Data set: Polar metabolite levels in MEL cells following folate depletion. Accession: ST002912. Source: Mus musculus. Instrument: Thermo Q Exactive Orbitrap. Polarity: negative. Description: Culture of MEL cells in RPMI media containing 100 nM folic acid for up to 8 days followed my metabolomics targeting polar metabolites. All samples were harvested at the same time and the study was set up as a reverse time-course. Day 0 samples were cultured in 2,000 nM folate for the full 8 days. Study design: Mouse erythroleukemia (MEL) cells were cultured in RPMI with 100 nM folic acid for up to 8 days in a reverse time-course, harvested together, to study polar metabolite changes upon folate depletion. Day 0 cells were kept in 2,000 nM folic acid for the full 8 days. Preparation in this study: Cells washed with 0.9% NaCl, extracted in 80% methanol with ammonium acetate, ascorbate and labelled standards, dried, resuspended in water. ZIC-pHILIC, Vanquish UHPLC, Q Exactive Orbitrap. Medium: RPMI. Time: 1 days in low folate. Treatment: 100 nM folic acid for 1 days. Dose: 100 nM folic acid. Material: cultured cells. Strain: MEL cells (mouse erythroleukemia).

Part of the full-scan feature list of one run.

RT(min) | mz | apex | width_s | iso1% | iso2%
6.33 | 144.007 | 1.1e5 | 24 | - | -
6.33 | 153.055 | 8.9e4 | 26 | - | -
6.33 | 211.023 | 8.5e4 | 22 | - | -
6.33 | 325.019 | 7.7e4 | 17 | - | -
6.33 | 316.049 | 7.6e4 | 19 | - | -
6.33 | 190.032 | 7.2e4 | 25 | - | -
6.33 | 313.005 | 7.1e4 | 29 | - | -
6.36 | 214.120 | 4.0e5 | 22 | - | -
6.36 | 88.988 | 2.8e5 | 46 | - | -
6.36 | 112.012 | 2.8e5 | 33 | - | -
6.36 | 275.059 | 1.6e5 | 20 | - | -
6.36 | 481.066 | 1.5e5 | 24 | - | -
6.36 | 217.017 | 1.3e5 | 19 | - | -
6.36 | 384.031 | 1.2e5 | 26 | - | -
6.36 | 175.014 | 1.1e5 | 35 | - | -
6.36 | 287.022 | 1.0e5 | 26 | - | -
6.36 | 162.041 | 1.0e5 | 19 | - | -
6.36 | 377.055 | 8.5e4 | 20 | - | -
6.36 | 408.061 | 8.1e4 | 19 | - | -
6.36 | 208.047 | 6.4e4 | 30 | - | -
6.36 | 145.018 | 6.1e4 | 10 | - | -
6.36 | 233.155 | 5.5e4 | 27 | - | -
6.36 | 137.004 | 4.9e4 | 16 | - | -
6.38 | 385.026 | 4.0e5 | 30 | - | -
6.38 | 355.053 | 3.0e5 | 46 | - | -
6.38 | 321.047 | 2.8e5 | 36 | 18 | -
6.38 | 390.050 | 2.2e5 | 14 | - | -
6.38 | 199.013 | 2.1e5 | 88 | - | -
6.38 | 118.015 | 2.0e5 | 39 | - | -
6.38 | 114.937 | 1.7e5 | 25 | - | -
6.38 | 349.032 | 1.6e5 | 29 | - | -
6.38 | 373.023 | 1.5e5 | 40 | - | -
6.38 | 271.027 | 1.3e5 | 22 | - | -
6.38 | 287.058 | 1.3e5 | 30 | - | -
6.38 | 290.946 | 1.2e5 | 34 | - | -
6.38 | 308.987 | 1.2e5 | 29 | - | -
6.38 | 156.031 | 1.1e5 | 39 | - | -
6.38 | 212.018 | 9.0e4 | 22 | - | -
6.38 | 127.999 | 8.3e4 | 68 | - | -
6.38 | 402.062 | 8.0e4 | 43 | - | -
6.38 | 154.999 | 7.4e4 | 37 | - | -
6.38 | 363.022 | 6.5e4 | 11 | - | -
6.38 | 386.035 | 5.8e4 | 22 | - | -
6.38 | 384.098 | 5.8e4 | 29 | - | -
6.38 | 362.043 | 5.1e4 | 10 | - | -
6.41 | 193.024 | 2.8e5 | 42 | - | -
6.41 | 89.053 | 2.3e5 | 33 | - | -
6.41 | 280.068 | 2.0e5 | 30 | - | -
6.41 | 226.013 | 1.9e5 | 72 | - | -
6.41 | 367.016 | 1.9e5 | 43 | - | -
6.41 | 127.004 | 1.4e5 | 29 | - | -
6.41 | 306.065 | 1.3e5 | 24 | - | -
6.41 | 146.018 | 1.2e5 | 13 | - | -
6.41 | 363.039 | 8.9e4 | 22 | - | -
6.41 | 156.054 | 7.9e4 | 26 | - | -
6.41 | 399.042 | 7.7e4 | 19 | - | -
6.41 | 393.039 | 7.6e4 | 19 | - | -
6.41 | 469.011 | 6.7e4 | 14 | - | -
6.41 | 129.068 | 6.1e4 | 37 | - | -
6.41 | 145.003 | 5.6e4 | 20 | - | -
6.41 | 89.034 | 5.6e4 | 12 | - | -
6.41 | 128.980 | 5.6e4 | 32 | - | -
6.41 | 179.057 | 5.2e4 | 35 | - | -
6.41 | 176.029 | 4.8e4 | 16 | - | -
6.43 | 288.054 | 4.3e5 | 33 | 18 | -
6.43 | 293.034 | 2.4e5 | 14 | - | -
6.43 | 144.002 | 1.7e5 | 43 | - | -
6.43 | 308.052 | 1.1e5 | 20 | - | -
6.43 | 204.086 | 1.1e5 | 27 | - | -
6.43 | 463.055 | 9.5e4 | 24 | - | -
6.43 | 152.036 | 9.3e4 | 16 | - | -
6.43 | 354.962 | 8.4e4 | 27 | - | -
6.43 | 408.048 | 6.9e4 | 19 | - | -
6.43 | 366.020 | 6.8e4 | 14 | - | -
6.43 | 260.046 | 5.8e4 | 20 | - | -
6.43 | 129.069 | 5.0e4 | 13 | - | -
6.45 | 165.041 | 4.8e5 | 42 | - | -
6.45 | 401.059 | 3.5e5 | 32 | - | -
6.45 | 366.041 | 1.9e5 | 30 | - | -
6.45 | 103.004 | 1.4e5 | 48 | - | -
6.45 | 385.053 | 1.4e5 | 26 | - | -
6.45 | 272.039 | 7.9e4 | 58 | - | -
6.45 | 198.022 | 6.9e4 | 28 | - | -
6.45 | 251.018 | 5.6e4 | 28 | - | -
6.48 | 128.972 | 4.9e4 | 17 | - | -
6.48 | 297.244 | 4.3e4 | 14 | - | -
6.48 | 91.745 | 3.9e4 | 45 | - | -
6.50 | 121.032 | 7.4e4 | 10 | - | -
6.50 | 154.088 | 7.2e4 | 39 | - | -
6.50 | 287.005 | 7.1e4 | 17 | - | -
6.50 | 174.017 | 5.7e4 | 20 | - | -
6.50 | 269.213 | 5.2e4 | 30 | - | -
6.50 | 238.009 | 4.9e4 | 9 | - | -
6.50 | 106.041 | 4.7e4 | 36 | - | -
6.50 | 169.088 | 4.0e4 | 32 | - | -
6.53 | 192.999 | 1.6e5 | 38 | - | -
6.53 | 235.035 | 1.6e5 | 74 | - | -
6.53 | 181.013 | 1.5e5 | 49 | - | -
6.53 | 186.957 | 6.5e4 | 52 | - | -
6.53 | 156.067 | 6.1e4 | 31 | - | -
